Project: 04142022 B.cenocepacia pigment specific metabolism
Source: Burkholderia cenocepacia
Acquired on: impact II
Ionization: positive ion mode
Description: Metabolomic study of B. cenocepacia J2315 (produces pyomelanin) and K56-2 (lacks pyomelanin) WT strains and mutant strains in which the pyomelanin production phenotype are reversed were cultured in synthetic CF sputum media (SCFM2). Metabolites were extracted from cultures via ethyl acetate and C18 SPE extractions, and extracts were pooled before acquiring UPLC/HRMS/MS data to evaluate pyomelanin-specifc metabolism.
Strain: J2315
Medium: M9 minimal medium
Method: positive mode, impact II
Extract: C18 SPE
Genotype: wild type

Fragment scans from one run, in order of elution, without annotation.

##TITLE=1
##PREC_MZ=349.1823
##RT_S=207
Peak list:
349.1835[100]
70.0643[11]
120.0800[11]
86.0962[11]
233.1673[7]
261.1593[5]
84.0802[5]
110.0704[4]
72.0799[4]
END

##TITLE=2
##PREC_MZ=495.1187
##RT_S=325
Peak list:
235.1187[100]
261.0069[31]
495.1183[24]
199.0240[23]
227.0193[17]
211.9964[11]
236.1213[10]
245.9832[8]
110.0704[7]
70.0641[4]
213.0035[4]
214.0108[4]
262.0087[3]
228.0227[3]
263.0042[2]
86.0959[2]
200.0275[2]
END

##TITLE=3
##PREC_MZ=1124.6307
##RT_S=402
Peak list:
1124.6334[100]
583.3237[35]
926.4966[33]
927.4995[17]
781.4592[15]
455.2644[13]
344.1816[12]
584.3276[11]
342.1809[10]
472.2400[7]
782.4633[6]
454.2305[5]
653.4020[5]
928.5037[4]
472.2914[4]
456.2682[3]
682.3923[3]
555.3317[3]
486.2709[3]
585.3307[3]
199.1438[3]
455.2176[2]
296.1967[2]
654.4044[2]
343.1839[2]
427.2701[2]
70.0641[2]
229.1179[2]
359.2088[2]
783.4653[2]
554.3344[2]
473.2437[2]
247.1272[2]
345.1843[2]
314.1862[1]
227.1024[1]
END

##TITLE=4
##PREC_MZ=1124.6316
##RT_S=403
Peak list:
1124.6321[100]
926.4955[39]
583.3231[35]
927.4977[19]
781.4594[16]
455.2648[12]
344.1812[11]
584.3264[11]
342.1807[9]
472.2398[7]
782.4609[7]
653.4022[5]
928.4993[5]
454.2285[4]
682.3917[4]
472.2896[4]
456.2677[3]
555.3303[3]
199.1438[3]
486.2707[3]
585.3277[3]
654.4036[2]
296.1965[2]
455.2207[2]
345.1850[2]
427.2700[2]
343.1836[2]
783.4639[2]
359.2076[2]
554.3320[2]
229.1180[2]
473.2425[2]
70.0641[1]
683.3943[1]
314.1862[1]
827.4303[1]
END

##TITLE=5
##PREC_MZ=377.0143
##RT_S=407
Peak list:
377.0150[100]
316.9936[42]
331.0101[38]
332.0165[20]
304.0226[14]
317.9988[7]
319.0089[7]
315.9860[6]
271.0422[6]
261.0041[5]
333.0205[5]
276.0290[5]
259.0424[4]
290.0155[4]
330.0219[3]
305.0254[3]
298.0311[2]
283.0068[2]
303.0139[2]
302.9759[2]
240.9998[2]
70.0647[1]
END

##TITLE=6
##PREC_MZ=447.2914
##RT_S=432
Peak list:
447.2923[100]
359.0741[6]
433.0784[5]
386.0749[5]
END

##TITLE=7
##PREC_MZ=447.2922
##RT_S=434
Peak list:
447.2933[100]
261.0074[4]
70.0647[4]
END

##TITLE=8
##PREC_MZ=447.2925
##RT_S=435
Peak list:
447.2922[100]
END

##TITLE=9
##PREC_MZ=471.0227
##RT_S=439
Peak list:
425.0184[100]
350.9816[76]
407.0082[33]
426.0197[23]
332.0164[16]
316.9934[15]
366.0046[13]
331.0101[12]
351.9843[12]
360.0118[11]
379.0121[11]
427.0154[9]
349.9729[8]
364.9960[6]
343.9789[6]
299.0371[6]
363.9866[5]
END

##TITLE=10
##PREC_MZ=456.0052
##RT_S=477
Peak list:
410.0018[100]
456.0060[84]
411.0040[19]
347.9820[19]
363.0050[13]
411.9983[13]
361.9988[10]
437.9932[7]
391.9915[7]
346.9749[6]
334.0024[6]
164.0162[5]
131.0157[5]
END

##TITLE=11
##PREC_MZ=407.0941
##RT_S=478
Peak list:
407.0942[100]
346.0670[11]
392.0724[11]
405.0964[9]
318.0733[7]
348.0799[7]
101.0593[4]
END

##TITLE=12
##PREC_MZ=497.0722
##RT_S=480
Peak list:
497.0716[100]
438.0598[10]
436.0434[8]
261.0059[7]
479.0586[5]
END
